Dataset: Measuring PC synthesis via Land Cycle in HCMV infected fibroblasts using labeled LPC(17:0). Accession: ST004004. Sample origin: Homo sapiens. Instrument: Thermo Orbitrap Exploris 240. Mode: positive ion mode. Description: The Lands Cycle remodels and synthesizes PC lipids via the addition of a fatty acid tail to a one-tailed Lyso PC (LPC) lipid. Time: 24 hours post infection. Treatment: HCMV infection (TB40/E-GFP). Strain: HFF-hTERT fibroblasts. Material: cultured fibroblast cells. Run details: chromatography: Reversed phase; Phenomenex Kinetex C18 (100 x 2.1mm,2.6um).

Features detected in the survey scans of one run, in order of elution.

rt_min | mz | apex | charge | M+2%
7.44 | 842.5660 | 2.5e5 | - | -
7.44 | 756.4930 | 2.2e5 | - | -
7.44 | 1333.8334 | 1.8e5 | - | -
7.45 | 707.4904 | 4.8e5 | 1 | -
7.45 | 818.5065 | 2.9e5 | - | -
7.45 | 381.1672 | 2.3e5 | - | -
7.46 | 666.6866 | 4.0e5 | 1 | -
7.46 | 450.3577 | 2.7e5 | - | -
7.46 | 765.5228 | 1.8e5 | - | -
7.46 | 479.3925 | 1.2e5 | - | -
7.48 | 891.5841 | 2.5e5 | - | -
7.48 | 892.5873 | 2.3e5 | - | -
7.48 | 840.6339 | 1.1e5 | - | -
7.49 | 1359.8485 | 5.8e5 | 1 | -
7.49 | 1337.8668 | 5.4e5 | 1 | -
7.49 | 840.5735 | 2.6e5 | - | -
7.49 | 611.1837 | 2.0e5 | - | -
7.50 | 791.6216 | 4.2e5 | - | -
7.50 | 688.5270 | 3.9e5 | - | -
7.50 | 1120.7706 | 3.5e5 | - | -
7.50 | 824.5380 | 2.8e5 | - | -
7.50 | 768.5790 | 2.3e5 | - | -
7.50 | 908.5745 | 2.0e5 | - | -
7.52 | 862.5534 | 3.2e5 | - | -
7.52 | 783.6364 | 3.1e5 | - | -
7.52 | 710.5092 | 2.4e5 | - | -
7.53 | 546.5243 | 5.3e5 | 1 | -
7.53 | 743.5772 | 2.4e5 | - | -
7.53 | 841.5273 | 2.2e5 | - | -
7.53 | 562.4100 | 2.2e5 | - | -
7.54 | 756.6059 | 4.9e5 | - | -
7.54 | 720.5808 | 4.0e5 | - | -
7.54 | 844.5812 | 2.5e5 | - | -
7.54 | 400.1811 | 2.2e5 | - | -
7.54 | 228.9658 | 1.3e5 | - | -
7.56 | 752.5598 | 5.5e5 | - | -
7.56 | 522.5244 | 4.2e5 | - | -
7.56 | 820.6415 | 2.8e5 | - | -
7.56 | 689.5299 | 2.4e5 | - | -
7.57 | 840.5239 | 4.5e5 | - | -
